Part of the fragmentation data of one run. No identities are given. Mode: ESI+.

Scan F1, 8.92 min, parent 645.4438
Peak | m/z (Th) | Relative
1 | 129.986 | 227
2 | 158.962 | 305
3 | 233.073 | 1000
4 | 235.091 | 215
5 | 260.194 | 227
6 | 265.987 | 223
7 | 283.131 | 223
8 | 331.141 | 219
9 | 333.162 | 567
10 | 335.181 | 223
11 | 361.230 | 571
12 | 361.260 | 215
13 | 387.216 | 236
14 | 387.261 | 223
15 | 389.231 | 494
16 | 395.383 | 223
17 | 498.266 | 292
18 | 513.393 | 232
19 | 590.381 | 232
20 | 613.570 | 219
21 | 643.440 | 425
22 | 643.501 | 322

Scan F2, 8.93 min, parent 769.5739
Peak | m/z (Th) | Relative
1 | 129.979 | 128
2 | 158.962 | 172
3 | 169.047 | 112
4 | 226.949 | 578
5 | 362.925 | 136
6 | 429.277 | 142
7 | 430.910 | 152
8 | 468.832 | 114
9 | 475.270 | 110
10 | 485.289 | 209
11 | 487.318 | 213
12 | 513.313 | 152
13 | 631.433 | 164
14 | 673.394 | 122
15 | 686.142 | 110
16 | 765.590 | 170
17 | 766.575 | 150
18 | 767.506 | 148
19 | 767.585 | 306
20 | 767.771 | 122
21 | 767.976 | 144
22 | 769.578 | 1000

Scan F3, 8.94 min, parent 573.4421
Peak | m/z (Th) | Relative
1 | 145.101 | 116
2 | 152.072 | 85
3 | 192.092 | 81
4 | 193.165 | 83
5 | 209.162 | 81
6 | 261.145 | 1000
7 | 262.143 | 193
8 | 263.135 | 87
9 | 264.150 | 96
10 | 291.202 | 96
11 | 307.155 | 83
12 | 309.263 | 100
13 | 337.298 | 96
14 | 390.254 | 83
15 | 411.356 | 286
16 | 412.370 | 344
17 | 435.221 | 83
18 | 570.402 | 230
19 | 570.711 | 87
20 | 571.063 | 104
21 | 571.421 | 125
22 | 573.443 | 365

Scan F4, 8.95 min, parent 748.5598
Peak | m/z (Th) | Relative
1 | 129.990 | 110
2 | 147.106 | 79
3 | 185.050 | 74
4 | 203.061 | 90
5 | 224.101 | 75
6 | 226.951 | 126
7 | 236.986 | 92
8 | 262.201 | 73
9 | 453.233 | 74
10 | 467.309 | 74
11 | 489.280 | 95
12 | 586.508 | 75
13 | 676.924 | 74
14 | 693.347 | 89
15 | 705.540 | 74
16 | 709.378 | 262
17 | 710.365 | 75
18 | 730.561 | 105
19 | 744.559 | 105
20 | 745.553 | 149
21 | 746.531 | 86
22 | 748.560 | 1000

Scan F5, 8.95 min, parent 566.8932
Peak | m/z (Th) | Relative
1 | 54.038 | 130
2 | 95.086 | 152
3 | 149.087 | 130
4 | 158.961 | 661
5 | 226.866 | 113
6 | 226.949 | 1000
7 | 227.950 | 182
8 | 254.112 | 106
9 | 265.960 | 155
10 | 267.144 | 106
11 | 268.153 | 157
12 | 286.183 | 120
13 | 326.215 | 115
14 | 362.927 | 265
15 | 365.129 | 118
16 | 411.361 | 229
17 | 431.909 | 106
18 | 563.428 | 332
19 | 563.497 | 123
20 | 564.382 | 113
21 | 564.426 | 258
22 | 564.465 | 187

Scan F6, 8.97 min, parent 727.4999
Peak | m/z (Th) | Relative
1 | 154.031 | 86
2 | 226.951 | 214
3 | 250.245 | 68
4 | 262.256 | 141
5 | 265.961 | 90
6 | 546.521 | 99
7 | 547.541 | 69
8 | 593.433 | 80
9 | 593.472 | 78
10 | 662.448 | 70
11 | 685.433 | 109
12 | 686.444 | 100
13 | 698.480 | 77
14 | 705.485 | 105
15 | 708.579 | 117
16 | 723.559 | 110
17 | 723.578 | 89
18 | 724.560 | 211
19 | 724.758 | 78
20 | 725.528 | 150
21 | 725.537 | 111
22 | 727.507 | 1000

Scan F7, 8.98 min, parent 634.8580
Peak | m/z (Th) | Relative
1 | 108.090 | 116
2 | 156.947 | 97
3 | 158.964 | 161
4 | 188.953 | 118
5 | 226.951 | 1000
6 | 227.956 | 125
7 | 229.158 | 107
8 | 233.033 | 93
9 | 265.959 | 134
10 | 294.933 | 93
11 | 321.174 | 97
12 | 362.924 | 315
13 | 430.906 | 338
14 | 609.411 | 115
15 | 615.483 | 118
16 | 631.475 | 175
17 | 632.439 | 113
18 | 632.483 | 154
19 | 632.620 | 113
20 | 632.925 | 132
21 | 632.952 | 113
22 | 633.066 | 95

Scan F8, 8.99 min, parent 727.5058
Peak | m/z (Th) | Relative
1 | 262.248 | 62
2 | 589.503 | 36
3 | 593.443 | 48
4 | 628.441 | 33
5 | 654.447 | 33
6 | 662.473 | 36
7 | 685.427 | 64
8 | 686.445 | 44
9 | 705.481 | 62
10 | 705.823 | 53
11 | 708.584 | 34
12 | 713.751 | 34
13 | 724.148 | 37
14 | 724.488 | 44
15 | 724.572 | 35
16 | 725.033 | 45
17 | 725.497 | 67
18 | 725.536 | 48
19 | 725.572 | 61
20 | 725.592 | 54
21 | 726.001 | 39
22 | 727.506 | 1000

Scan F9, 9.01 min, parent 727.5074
Peak | m/z (Th) | Relative
1 | 226.953 | 22
2 | 261.168 | 15
3 | 469.926 | 17
4 | 589.741 | 15
5 | 637.392 | 16
6 | 659.505 | 16
7 | 685.429 | 54
8 | 686.437 | 34
9 | 690.979 | 18
10 | 696.481 | 15
11 | 703.515 | 15
12 | 705.834 | 53
13 | 706.143 | 20
14 | 723.577 | 15
15 | 724.034 | 16
16 | 724.515 | 15
17 | 724.573 | 20
18 | 724.760 | 18
19 | 725.524 | 23
20 | 725.588 | 35
21 | 725.831 | 20
22 | 727.506 | 1000

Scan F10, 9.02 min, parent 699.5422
Peak | m/z (Th) | Relative
1 | 64.073 | 158
2 | 108.132 | 142
3 | 158.963 | 316
4 | 226.952 | 877
5 | 243.941 | 142
6 | 277.138 | 158
7 | 292.215 | 144
8 | 313.191 | 158
9 | 362.930 | 169
10 | 389.260 | 136
11 | 401.228 | 422
12 | 415.252 | 193
13 | 417.223 | 210
14 | 443.267 | 174
15 | 561.325 | 180
16 | 582.426 | 163
17 | 630.533 | 183
18 | 665.975 | 136
19 | 696.097 | 163
20 | 696.429 | 193
21 | 696.985 | 215
22 | 699.533 | 1000

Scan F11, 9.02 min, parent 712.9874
Peak | m/z (Th) | Relative
1 | 149.840 | 164
2 | 216.928 | 149
3 | 219.960 | 146
4 | 265.963 | 152
5 | 429.278 | 158
6 | 496.339 | 173
7 | 589.384 | 164
8 | 602.524 | 152
9 | 644.502 | 185
10 | 648.520 | 155
11 | 648.556 | 158
12 | 680.489 | 155
13 | 689.968 | 173
14 | 709.500 | 352
15 | 709.544 | 167
16 | 709.590 | 260
17 | 709.732 | 149
18 | 709.962 | 200
19 | 710.211 | 173
20 | 710.515 | 490
21 | 711.449 | 176
22 | 712.977 | 1000

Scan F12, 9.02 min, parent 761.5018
Peak | m/z (Th) | Relative
1 | 226.951 | 185
2 | 265.960 | 211
3 | 352.922 | 99
4 | 481.382 | 94
5 | 543.013 | 91
6 | 559.461 | 125
7 | 603.433 | 91
8 | 692.566 | 107
9 | 716.843 | 86
10 | 723.503 | 96
11 | 727.008 | 120
12 | 727.501 | 849
13 | 728.008 | 1000
14 | 728.137 | 120
15 | 728.513 | 250
16 | 729.013 | 217
17 | 757.528 | 140
18 | 757.641 | 99
19 | 758.564 | 130
20 | 758.861 | 97
21 | 759.051 | 87
22 | 759.550 | 310

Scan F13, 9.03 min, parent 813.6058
Peak | m/z (Th) | Relative
1 | 124.088 | 326
2 | 158.963 | 353
3 | 216.974 | 315
4 | 226.950 | 359
5 | 231.065 | 304
6 | 231.764 | 309
7 | 265.970 | 414
8 | 319.903 | 309
9 | 359.218 | 398
10 | 428.032 | 320
11 | 440.939 | 320
12 | 561.344 | 409
13 | 675.452 | 431
14 | 727.498 | 442
15 | 727.990 | 657
16 | 728.506 | 403
17 | 745.537 | 376
18 | 784.197 | 315
19 | 809.587 | 353
20 | 810.601 | 906
21 | 811.536 | 613
22 | 811.598 | 1000

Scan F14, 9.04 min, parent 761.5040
Peak | m/z (Th) | Relative
1 | 149.019 | 75
2 | 150.060 | 76
3 | 216.924 | 72
4 | 226.952 | 136
5 | 226.991 | 74
6 | 265.807 | 72
7 | 265.967 | 91
8 | 273.974 | 83
9 | 362.930 | 70
10 | 422.240 | 88
11 | 556.682 | 72
12 | 561.355 | 74
13 | 727.008 | 70
14 | 727.511 | 911
15 | 728.010 | 1000
16 | 728.518 | 137
17 | 729.012 | 167
18 | 757.582 | 89
19 | 758.559 | 155
20 | 758.596 | 182
21 | 759.525 | 180
22 | 759.577 | 144

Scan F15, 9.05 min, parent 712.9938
Peak | m/z (Th) | Relative
1 | 173.155 | 471
2 | 175.136 | 304
3 | 183.133 | 283
4 | 226.955 | 1000
5 | 231.198 | 288
6 | 265.961 | 424
7 | 305.008 | 288
8 | 349.220 | 314
9 | 362.934 | 330
10 | 386.469 | 325
11 | 427.238 | 325
12 | 496.868 | 304
13 | 645.474 | 283
14 | 677.442 | 351
15 | 686.474 | 298
16 | 694.050 | 335
17 | 709.503 | 419
18 | 709.584 | 325
19 | 710.516 | 471
20 | 710.986 | 393
21 | 711.465 | 518
22 | 712.986 | 811

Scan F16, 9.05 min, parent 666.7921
Peak | m/z (Th) | Relative
1 | 158.966 | 271
2 | 165.164 | 154
3 | 226.956 | 367
4 | 242.181 | 169
5 | 283.262 | 157
6 | 311.290 | 274
7 | 321.164 | 160
8 | 362.929 | 184
9 | 365.150 | 259
10 | 401.224 | 163
11 | 463.208 | 151
12 | 486.874 | 184
13 | 559.518 | 154
14 | 601.433 | 175
15 | 663.051 | 151
16 | 663.493 | 385
17 | 663.701 | 184
18 | 663.798 | 310
19 | 664.422 | 184
20 | 664.469 | 196
21 | 664.519 | 262
22 | 666.796 | 1000

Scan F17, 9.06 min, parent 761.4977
Peak | m/z (Th) | Relative
1 | 162.027 | 64
2 | 189.136 | 62
3 | 248.211 | 64
4 | 295.131 | 64
5 | 491.010 | 66
6 | 625.481 | 74
7 | 726.516 | 70
8 | 727.504 | 1000
9 | 727.601 | 87
10 | 727.776 | 82
11 | 728.004 | 733
12 | 728.512 | 380
13 | 728.591 | 87
14 | 729.005 | 205
15 | 757.561 | 75
16 | 758.499 | 112
17 | 758.515 | 67
18 | 758.542 | 107
19 | 758.588 | 86
20 | 759.017 | 114
21 | 759.179 | 73
22 | 759.564 | 255

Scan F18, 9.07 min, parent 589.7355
Peak | m/z (Th) | Relative
1 | 184.898 | 132
2 | 213.773 | 160
3 | 226.944 | 169
4 | 249.145 | 151
5 | 273.107 | 135
6 | 275.155 | 141
7 | 276.281 | 123
8 | 303.192 | 135
9 | 317.205 | 126
10 | 317.929 | 129
11 | 332.229 | 123
12 | 343.302 | 160
13 | 459.149 | 129
14 | 461.269 | 135
15 | 501.368 | 132
16 | 557.895 | 126
17 | 586.481 | 160
18 | 586.917 | 366
19 | 587.488 | 200
20 | 587.552 | 145
21 | 587.895 | 135
22 | 589.740 | 1000

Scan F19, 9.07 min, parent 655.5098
Peak | m/z (Th) | Relative
1 | 196.143 | 123
2 | 204.951 | 136
3 | 225.111 | 114
4 | 226.952 | 150
5 | 227.140 | 121
6 | 235.002 | 116
7 | 265.971 | 174
8 | 311.202 | 138
9 | 345.221 | 121
10 | 361.228 | 220
11 | 371.205 | 150
12 | 401.240 | 126
13 | 403.312 | 138
14 | 500.885 | 114
15 | 569.713 | 155
16 | 589.450 | 162
17 | 591.459 | 143
18 | 609.406 | 123
19 | 610.992 | 126
20 | 652.094 | 140
21 | 653.516 | 160
22 | 655.501 | 1000

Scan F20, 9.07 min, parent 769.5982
Peak | m/z (Th) | Relative
1 | 106.129 | 118
2 | 143.085 | 180
3 | 151.111 | 129
4 | 158.965 | 388
5 | 226.949 | 799
6 | 265.941 | 118
7 | 362.925 | 213
8 | 485.287 | 437
9 | 487.309 | 152
10 | 490.714 | 127
11 | 503.304 | 120
12 | 513.316 | 300
13 | 513.384 | 120
14 | 631.422 | 139
15 | 632.566 | 118
16 | 734.007 | 118
17 | 740.021 | 122
18 | 753.006 | 118
19 | 766.087 | 127
20 | 767.564 | 254
21 | 768.047 | 187
22 | 769.590 | 1000

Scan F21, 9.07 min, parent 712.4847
Peak | m/z (Th) | Relative
1 | 185.151 | 160
2 | 197.974 | 230
3 | 226.957 | 244
4 | 243.168 | 174
5 | 255.170 | 195
6 | 265.962 | 212
7 | 268.164 | 157
8 | 273.199 | 192
9 | 304.970 | 337
10 | 371.244 | 160
11 | 401.236 | 160
12 | 527.450 | 163
13 | 647.558 | 195
14 | 673.983 | 169
15 | 686.142 | 163
16 | 704.052 | 166
17 | 708.560 | 169
18 | 709.465 | 291
19 | 709.543 | 198
20 | 710.493 | 203
21 | 710.545 | 180
22 | 712.488 | 1000

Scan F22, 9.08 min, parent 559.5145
Peak | m/z (Th) | Relative
1 | 129.997 | 144
2 | 172.119 | 120
3 | 187.123 | 150
4 | 217.080 | 120
5 | 225.187 | 120
6 | 226.951 | 141
7 | 233.118 | 123
8 | 234.121 | 123
9 | 249.149 | 138
10 | 269.057 | 120
11 | 270.246 | 120
12 | 276.017 | 141
13 | 291.190 | 144
14 | 316.093 | 162
15 | 351.701 | 165
16 | 357.279 | 135
17 | 365.292 | 135
18 | 500.248 | 129
19 | 531.480 | 120
20 | 556.294 | 123
21 | 557.486 | 126
22 | 559.514 | 1000

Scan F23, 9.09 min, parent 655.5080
Peak | m/z (Th) | Relative
1 | 71.043 | 114
2 | 111.081 | 171
3 | 158.962 | 101
4 | 181.948 | 108
5 | 225.108 | 105
6 | 226.948 | 222
7 | 244.892 | 103
8 | 261.109 | 101
9 | 277.959 | 99
10 | 329.201 | 101
11 | 331.131 | 108
12 | 345.206 | 136
13 | 361.172 | 116
14 | 383.221 | 103
15 | 401.233 | 143
16 | 503.112 | 119
17 | 629.084 | 103
18 | 652.493 | 119
19 | 653.115 | 108
20 | 653.440 | 180
21 | 653.507 | 127
22 | 655.504 | 1000

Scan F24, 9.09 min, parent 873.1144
Peak | m/z (Th) | Relative
1 | 226.947 | 514
2 | 265.961 | 678
3 | 294.942 | 204
4 | 307.045 | 151
5 | 362.926 | 403
6 | 401.922 | 161
7 | 430.906 | 358
8 | 537.899 | 159
9 | 559.518 | 272
10 | 560.524 | 237
11 | 566.876 | 267
12 | 605.907 | 141
13 | 634.878 | 179
14 | 728.510 | 139
15 | 836.458 | 141
16 | 852.111 | 141
17 | 869.607 | 194
18 | 869.648 | 151
19 | 870.610 | 302
20 | 870.628 | 179
21 | 870.652 | 322
22 | 873.110 | 1000

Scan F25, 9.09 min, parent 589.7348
Peak | m/z (Th) | Relative
1 | 91.913 | 118
2 | 240.166 | 118
3 | 251.127 | 115
4 | 261.141 | 128
5 | 265.959 | 165
6 | 282.145 | 148
7 | 303.203 | 140
8 | 320.859 | 118
9 | 331.233 | 138
10 | 349.244 | 145
11 | 375.298 | 115
12 | 415.275 | 125
13 | 462.255 | 115
14 | 462.901 | 128
15 | 541.507 | 125
16 | 557.491 | 125
17 | 571.361 | 123
18 | 586.480 | 148
19 | 587.316 | 125
20 | 587.462 | 414
21 | 587.544 | 160
22 | 589.735 | 1000

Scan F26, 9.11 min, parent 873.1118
Peak | m/z (Th) | Relative
1 | 105.079 | 74
2 | 158.960 | 128
3 | 226.951 | 146
4 | 265.962 | 111
5 | 294.940 | 140
6 | 337.099 | 94
7 | 359.219 | 78
8 | 362.928 | 131
9 | 401.927 | 82
10 | 430.910 | 115
11 | 431.926 | 88
12 | 469.924 | 107
13 | 537.897 | 86
14 | 566.883 | 84
15 | 728.497 | 116
16 | 793.055 | 110
17 | 802.086 | 80
18 | 838.079 | 96
19 | 869.649 | 234
20 | 869.934 | 91
21 | 870.663 | 175
22 | 873.116 | 1000

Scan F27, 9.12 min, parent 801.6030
Peak | m/z (Th) | Relative
1 | 125.869 | 86
2 | 158.967 | 102
3 | 197.114 | 81
4 | 202.794 | 94
5 | 225.107 | 89
6 | 226.951 | 171
7 | 227.961 | 86
8 | 311.007 | 80
9 | 317.209 | 81
10 | 320.156 | 80
11 | 343.214 | 80
12 | 362.920 | 78
13 | 391.911 | 89
14 | 419.242 | 86
15 | 543.993 | 83
16 | 547.386 | 107
17 | 784.522 | 117
18 | 792.535 | 99
19 | 798.628 | 96
20 | 799.038 | 83
21 | 799.639 | 423
22 | 801.606 | 1000

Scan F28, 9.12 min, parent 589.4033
Peak | m/z (Th) | Relative
1 | 158.964 | 241
2 | 177.004 | 236
3 | 182.966 | 216
4 | 183.017 | 211
5 | 184.981 | 331
6 | 219.106 | 211
7 | 226.953 | 422
8 | 250.164 | 211
9 | 323.252 | 216
10 | 331.237 | 256
11 | 372.247 | 231
12 | 465.474 | 236
13 | 491.337 | 266
14 | 521.408 | 321
15 | 522.415 | 347
16 | 549.987 | 216
17 | 570.408 | 251
18 | 586.444 | 316
19 | 586.545 | 226
20 | 587.486 | 512
21 | 587.538 | 261
22 | 589.403 | 1000

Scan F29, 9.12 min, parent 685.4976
Peak | m/z (Th) | Relative
1 | 158.968 | 151
2 | 226.950 | 364
3 | 265.964 | 219
4 | 316.116 | 170
5 | 347.223 | 170
6 | 401.227 | 722
7 | 401.270 | 205
8 | 402.239 | 304
9 | 403.217 | 162
10 | 403.248 | 310
11 | 461.275 | 142
12 | 485.355 | 199
13 | 501.394 | 162
14 | 510.824 | 207
15 | 614.465 | 145
16 | 617.460 | 151
17 | 666.799 | 256
18 | 667.126 | 165
19 | 681.602 | 151
20 | 683.479 | 168
21 | 683.521 | 179
22 | 685.494 | 1000

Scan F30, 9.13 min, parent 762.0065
Peak | m/z (Th) | Relative
1 | 226.953 | 45
2 | 367.196 | 41
3 | 421.232 | 39
4 | 430.898 | 53
5 | 697.482 | 48
6 | 725.526 | 39
7 | 727.511 | 965
8 | 728.013 | 1000
9 | 728.515 | 440
10 | 729.009 | 172
11 | 729.515 | 61
12 | 730.020 | 42
13 | 738.505 | 39
14 | 739.502 | 49
15 | 743.475 | 43
16 | 757.586 | 43
17 | 758.512 | 37
18 | 758.582 | 131
19 | 758.866 | 39
20 | 759.570 | 92
21 | 759.866 | 53
22 | 760.480 | 61

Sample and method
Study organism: Homo sapiens
Mass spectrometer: maXis
Preparation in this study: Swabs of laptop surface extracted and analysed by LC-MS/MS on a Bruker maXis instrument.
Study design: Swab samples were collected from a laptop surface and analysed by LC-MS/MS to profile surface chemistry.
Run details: material: laptop surface swab; setting: laptop surface
Study: laptop v3
Tags: Laptop
